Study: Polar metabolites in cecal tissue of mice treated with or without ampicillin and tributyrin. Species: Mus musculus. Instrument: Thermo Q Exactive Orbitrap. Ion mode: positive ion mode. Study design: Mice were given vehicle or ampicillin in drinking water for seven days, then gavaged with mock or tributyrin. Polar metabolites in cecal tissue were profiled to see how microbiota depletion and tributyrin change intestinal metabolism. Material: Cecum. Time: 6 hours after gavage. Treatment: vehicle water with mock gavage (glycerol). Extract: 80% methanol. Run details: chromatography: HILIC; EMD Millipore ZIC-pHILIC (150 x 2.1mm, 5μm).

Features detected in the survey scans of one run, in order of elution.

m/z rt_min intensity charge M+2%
231.123 2.49 4.6e4 - -
215.164 2.49 4.3e4 - -
124.084 2.49 4.3e4 - -
113.096 2.49 4.3e4 - -
266.160 2.49 3.9e4 - -
189.123 2.49 3.8e4 - -
177.127 2.49 3.4e4 - -
716.610 2.49 4.0e5 - -
859.532 2.49 3.4e5 - -
841.577 2.49 2.9e5 - -
466.335 2.49 2.6e5 - -
852.609 2.49 1.8e5 - -
604.353 2.49 1.7e5 - -
798.530 2.49 1.7e5 - -
653.549 2.49 1.6e5 - -
715.546 2.49 1.4e5 - -
186.149 2.52 3.7e5 1 -
155.107 2.52 3.2e5 - -
278.160 2.52 3.0e5 - -
258.116 2.52 2.6e5 1 -
135.101 2.52 2.4e5 - -
315.195 2.52 2.3e5 1 -
183.102 2.52 2.3e5 - -
210.170 2.52 2.2e5 - -
254.160 2.52 2.1e5 - -
253.144 2.52 1.7e5 - -
285.254 2.52 1.7e5 - -
122.096 2.52 1.5e5 - -
214.144 2.52 1.2e5 - -
297.242 2.52 1.1e5 - -
267.180 2.52 1.1e5 - -
137.096 2.52 1.1e5 - -
358.243 2.52 1.0e5 - -
173.117 2.52 1.0e5 - -
317.211 2.52 1.0e5 - -
99.080 2.52 9.9e4 - -
237.133 2.52 9.9e4 - -
293.211 2.52 8.9e4 - -
315.253 2.52 8.6e4 - -
183.138 2.52 8.4e4 - -
157.086 2.52 8.0e4 - -
268.175 2.52 7.8e4 - -
243.123 2.52 7.5e4 - -
139.075 2.52 7.4e4 - -
239.164 2.52 7.3e4 - -
402.270 2.52 7.1e4 - -
300.217 2.52 6.6e4 - -
241.143 2.52 6.4e4 - -
304.176 2.52 6.4e4 - -
264.181 2.52 6.3e4 - -
276.181 2.52 6.2e4 - -
127.112 2.52 5.3e4 - -
273.170 2.52 5.2e4 - -
370.258 2.52 4.8e4 - -
143.070 2.52 4.8e4 - -
325.248 2.52 4.7e4 - -
350.217 2.52 4.6e4 - -
346.258 2.52 4.5e4 - -
129.091 2.52 4.5e4 - -
204.123 2.52 4.4e4 - -
172.116 2.52 4.4e4 - -
257.138 2.52 4.3e4 - -
298.165 2.52 4.1e4 - -
348.201 2.52 4.1e4 - -
223.133 2.52 3.9e4 - -
152.107 2.52 3.8e4 - -
301.165 2.52 3.8e4 - -
211.144 2.52 3.7e4 - -
189.112 2.52 3.4e4 - -
231.159 2.52 3.2e4 - -
736.574 2.52 4.4e5 - -
606.369 2.52 3.9e5 2 -
584.356 2.52 3.5e5 - -
863.562 2.52 3.2e5 1 -
562.343 2.52 3.1e5 - -
165.112 2.55 3.0e5 - -
255.159 2.55 2.3e5 - -
117.091 2.55 2.1e5 - -
224.164 2.55 1.8e5 - -
314.217 2.55 1.5e5 - -
72.997 2.55 1.3e5 - -
131.070 2.55 1.3e5 - -
59.049 2.55 1.2e5 - -
223.154 2.55 1.0e5 - -
181.159 2.55 9.8e4 - -
252.144 2.55 9.1e4 - -
199.169 2.55 8.9e4 - -
335.221 2.55 8.9e4 - -
182.139 2.55 8.4e4 - -
169.122 2.55 7.3e4 - -
155.118 2.55 7.0e4 - -
318.300 2.55 5.9e4 - -
225.148 2.55 5.6e4 - -
237.148 2.55 5.5e4 - -
302.305 2.55 5.4e4 - -
267.195 2.55 5.2e4 - -
269.222 2.55 4.4e4 - -
256.154 2.55 4.3e4 - -
103.075 2.55 4.2e4 - -
187.133 2.55 4.1e4 - -
226.144 2.55 3.6e4 - -
835.533 2.55 4.3e5 - -
826.594 2.55 2.7e5 1 -
861.546 2.55 2.2e5 - -
554.459 2.55 2.1e5 - -
606.553 2.55 2.0e5 - -
860.535 2.55 1.8e5 - -
842.585 2.55 1.8e5 - -
560.327 2.55 1.6e5 - -
844.605 2.55 1.6e5 - -
272.186 2.58 2.8e5 - -
210.134 2.58 2.3e5 - -
182.058 2.58 1.9e5 - -
165.031 2.58 1.7e5 - -
360.061 2.58 1.1e5 - -
234.170 2.58 9.5e4 - -
286.310 2.58 6.2e4 - -
257.175 2.58 5.3e4 - -
783.636 2.58 4.0e5 - -
628.382 2.58 3.1e5 2 -
540.330 2.58 2.7e5 - -
843.664 2.58 2.4e5 - -
441.336 2.58 2.0e5 - -
549.487 2.58 1.5e5 - -
450.378 2.58 1.3e5 - -
656.338 2.58 1.2e5 - -
107.070 2.61 2.9e5 - -
369.384 2.61 2.7e5 1 -
187.096 2.61 8.7e4 - -
291.195 2.61 6.8e4 - -
140.118 2.61 6.1e4 - -
220.154 2.61 5.9e4 - -
240.143 2.61 5.6e4 - -
251.149 2.61 5.5e4 - -
203.128 2.61 4.1e4 - -
113.071 2.61 3.6e4 - -
84.056 2.61 3.5e4 - -
356.278 2.61 3.5e4 - -
566.382 2.61 2.5e5 - -
676.454 2.61 2.5e5 - -
664.456 2.61 2.0e5 - -
856.580 2.61 1.7e5 - -
824.580 2.61 1.2e5 - -
274.274 2.64 4.3e5 1 -
253.165 2.64 3.0e5 - -
260.132 2.64 2.1e5 - -
327.201 2.64 2.0e5 - -
270.191 2.64 1.7e5 - -
190.144 2.64 1.6e5 - -
200.128 2.64 1.4e5 - -
182.154 2.64 1.3e5 - -
264.139 2.64 1.3e5 - -
269.211 2.64 1.0e5 - -
385.379 2.64 8.3e4 - -
187.108 2.64 7.1e4 - -
330.212 2.64 4.8e4 - -
328.321 2.64 4.5e4 - -
299.201 2.64 4.3e4 - -
108.081 2.64 4.0e4 - -
116.107 2.64 4.0e4 - -
106.086 2.64 3.8e4 - -
233.138 2.64 3.8e4 - -
94.065 2.64 3.6e4 - -
203.184 2.64 3.6e4 - -
332.185 2.64 3.5e4 - -
815.561 2.64 3.6e5 - -
622.407 2.64 3.0e5 - -
636.423 2.64 2.4e5 - -
634.452 2.64 2.4e5 - -
799.669 2.64 2.0e5 - -
550.344 2.64 1.9e5 - -
475.361 2.64 1.5e5 - -
674.439 2.64 1.5e5 - -
817.648 2.64 1.4e5 - -
816.692 2.64 1.1e5 - -
482.420 2.64 1.1e5 - -
870.692 2.64 7.8e4 - -
514.318 2.64 6.0e4 - -
158.118 2.67 3.9e5 1 -
128.071 2.67 5.4e4 - -
112.087 2.67 5.4e4 - -
150.112 2.67 4.9e4 - -
159.102 2.67 4.8e4 - -
260.186 2.67 4.5e4 - -
243.170 2.67 4.5e4 - -
141.102 2.67 4.2e4 - -
651.442 2.67 2.8e5 - -
762.529 2.67 2.6e5 1 -
741.639 2.67 1.8e5 - -
844.677 2.67 1.3e5 - -
802.666 2.67 6.8e4 - -
209.138 2.70 4.1e5 - -
212.164 2.70 2.6e5 - -
144.982 2.70 2.4e5 - -
219.113 2.70 2.1e5 - -
179.128 2.70 1.2e5 - -
146.980 2.70 1.1e5 - -
321.170 2.70 1.1e5 - -
270.155 2.70 9.9e4 - -
243.159 2.70 9.9e4 - -
149.023 2.70 9.4e4 - -
270.218 2.70 6.7e4 - -
223.096 2.70 6.1e4 - -
305.211 2.70 6.0e4 - -
202.086 2.70 5.9e4 - -
341.353 2.70 5.8e4 - -
160.097 2.70 5.0e4 - -
111.055 2.70 4.4e4 - -
135.117 2.70 4.1e4 - -
105.074 2.70 4.0e4 - -
166.097 2.70 3.7e4 - -
149.096 2.70 3.4e4 - -
743.638 2.70 3.2e5 - -
717.589 2.70 2.4e5 - -
632.385 2.70 1.1e5 - -
673.527 2.70 7.3e4 - -
188.164 2.73 4.0e5 1 -
258.279 2.73 3.3e5 1 -
243.207 2.73 3.0e5 - -
253.155 2.73 2.5e5 - -
74.060 2.73 2.1e5 - -
313.237 2.73 1.2e5 - -
276.196 2.73 1.2e5 - -
167.107 2.73 1.0e5 - -
319.190 2.73 9.8e4 - -
199.108 2.73 8.4e4 - -
127.075 2.73 8.4e4 - -
286.147 2.73 7.8e4 - -
134.081 2.73 7.1e4 - -
163.039 2.73 6.9e4 - -
101.071 2.73 6.2e4 - -
176.092 2.73 5.4e4 - -
227.212 2.73 5.3e4 - -
170.154 2.73 4.8e4 - -
151.075 2.73 4.7e4 - -
317.268 2.73 4.5e4 - -
381.311 2.73 4.5e4 - -
126.091 2.73 4.5e4 - -
287.222 2.73 4.4e4 - -
228.123 2.73 3.8e4 - -
138.066 2.73 3.6e4 - -
462.290 2.73 3.8e5 - -
480.404 2.73 2.3e5 - -
606.448 2.73 2.3e5 1 -
506.317 2.73 2.0e5 - -
585.270 2.73 1.1e5 - -
241.191 2.76 3.2e5 - -
89.059 2.76 2.9e5 - -
143.082 2.76 1.8e5 - -
189.112 2.76 1.2e5 - -
207.123 2.76 1.1e5 - -
83.049 2.76 8.1e4 - -
171.138 2.76 6.5e4 - -
148.076 2.76 5.9e4 - -
287.196 2.76 5.9e4 - -
357.347 2.76 5.5e4 - -
89.079 2.76 4.2e4 - -
64.016 2.76 4.1e4 - -
456.405 2.76 2.5e5 1 -
594.375 2.76 2.3e5 1 -
588.358 2.76 1.8e5 - -
447.310 2.76 1.2e5 - -
548.301 2.76 1.1e5 - -
526.268 2.76 1.0e5 - -
132.102 2.79 3.3e5 - -
174.149 2.79 2.6e5 - -
196.097 2.79 2.3e5 - -
300.290 2.79 2.2e5 - -
144.102 2.79 2.0e5 - -
246.243 2.79 1.8e5 - -
418.265 2.79 1.7e5 - -
175.096 2.79 1.0e5 - -
238.165 2.79 8.8e4 - -
185.117 2.79 8.6e4 - -
210.087 2.79 6.9e4 - -
282.172 2.79 6.0e4 - -
382.243 2.79 5.9e4 - -
125.107 2.79 5.6e4 - -
262.123 2.79 5.4e4 - -
331.259 2.79 4.6e4 - -
271.154 2.79 4.4e4 - -
98.071 2.79 3.7e4 - -
450.358 2.79 4.0e5 1 -
608.464 2.79 3.8e5 - -
580.359 2.79 1.2e5 - -
99.092 2.82 3.8e5 - -
117.102 2.82 3.2e5 - -
329.316 2.82 2.9e5 - -
272.222 2.82 2.8e5 - -
374.238 2.82 2.8e5 - -
353.232 2.82 2.6e5 - -
279.144 2.82 2.1e5 - -
272.258 2.82 2.1e5 - -
262.238 2.82 1.8e5 - -
414.358 2.82 1.6e5 - -
165.112 2.82 1.5e5 - -
296.170 2.82 1.5e5 - -
399.358 2.82 1.5e5 - -
240.180 2.82 1.3e5 - -
338.217 2.82 1.2e5 - -
226.128 2.82 1.0e5 - -
254.211 2.82 1.0e5 - -
184.170 2.82 9.8e4 - -
191.091 2.82 9.6e4 - -
285.290 2.82 9.3e4 - -
138.091 2.82 8.3e4 - -
258.116 2.82 8.3e4 - -
337.237 2.82 8.2e4 - -
122.027 2.82 7.6e4 - -
236.149 2.82 6.5e4 - -
156.138 2.82 6.5e4 - -
464.283 2.82 4.6e5 - -
578.417 2.82 3.7e5 - -
570.355 2.82 3.7e5 1 -
572.370 2.82 3.4e5 - -
446.326 2.82 3.1e5 - -
592.470 2.82 3.0e5 - -
578.443 2.82 2.9e5 - -
408.311 2.85 4.4e5 1 -
172.097 2.85 3.3e5 - -
371.327 2.85 3.2e5 1 -
370.295 2.85 2.8e5 - -
277.164 2.85 2.0e5 - -
330.212 2.85 1.5e5 - -
217.106 2.85 1.4e5 - -
294.191 2.85 1.3e5 - -
187.144 2.85 1.3e5 - -
131.070 2.85 1.3e5 - -
396.311 2.85 1.2e5 - -
333.263 2.85 1.2e5 - -
106.065 2.85 1.1e5 - -
311.222 2.85 1.0e5 - -
258.206 2.85 1.0e5 - -
215.175 2.85 1.0e5 - -
259.154 2.85 1.0e5 - -
253.128 2.85 9.4e4 - -
326.233 2.85 9.0e4 - -
248.149 2.85 7.1e4 - -
270.315 2.85 6.4e4 - -
166.107 2.85 5.4e4 - -
610.371 2.85 4.9e5 - -
506.361 2.85 4.6e5 - -
550.277 2.85 4.6e5 - -
446.259 2.85 4.0e5 - -
652.418 2.85 3.8e5 - -
442.352 2.85 3.5e5 - -
444.369 2.85 3.1e5 - -
504.308 2.85 3.1e5 1 -
452.277 2.85 2.9e5 - -
536.371 2.85 2.7e5 - -
440.337 2.85 2.6e5 - -
574.278 2.85 2.4e5 - -
534.295 2.85 1.5e5 - -
490.353 2.85 1.3e5 - -
299.149 2.88 4.7e5 - -
72.998 2.88 4.5e5 - -
424.305 2.88 4.3e5 1 -
222.052 2.88 4.0e5 - -
124.087 2.88 4.0e5 - -
199.149 2.88 3.8e5 - -
362.253 2.88 3.6e5 - -
160.133 2.88 3.6e5 - -
247.167 2.88 3.2e5 - -
355.263 2.88 3.2e5 - -
326.378 2.88 3.1e5 - -
314.181 2.88 3.0e5 - -
235.117 2.88 3.0e5 - -
227.175 2.88 2.7e5 - -
174.112 2.88 2.6e5 - -
274.201 2.88 2.5e5 - -
158.081 2.88 2.4e5 - -
302.196 2.88 2.3e5 - -
317.189 2.88 2.3e5 - -
236.095 2.88 2.3e5 - -
228.123 2.88 2.2e5 - -
275.142 2.88 2.1e5 - -
252.144 2.88 2.0e5 - -
288.217 2.88 2.0e5 - -
165.076 2.88 2.0e5 - -
184.133 2.88 1.9e5 - -
245.138 2.88 1.9e5 - -
402.233 2.88 1.8e5 - -
225.133 2.88 1.7e5 - -
266.196 2.88 1.7e5 - -
344.280 2.88 1.7e5 - -
234.133 2.88 1.6e5 - -
358.207 2.88 1.6e5 - -
303.173 2.88 1.5e5 - -
240.102 2.88 1.5e5 - -
235.108 2.88 1.5e5 - -
353.174 2.88 1.5e5 - -
346.259 2.88 1.4e5 - -
269.159 2.88 1.4e5 - -
218.085 2.88 1.4e5 - -
329.232 2.88 1.3e5 - -
204.123 2.88 1.3e5 - -
389.269 2.88 1.3e5 - -
201.159 2.88 1.3e5 - -
258.170 2.88 1.3e5 - -
231.170 2.88 1.3e5 - -
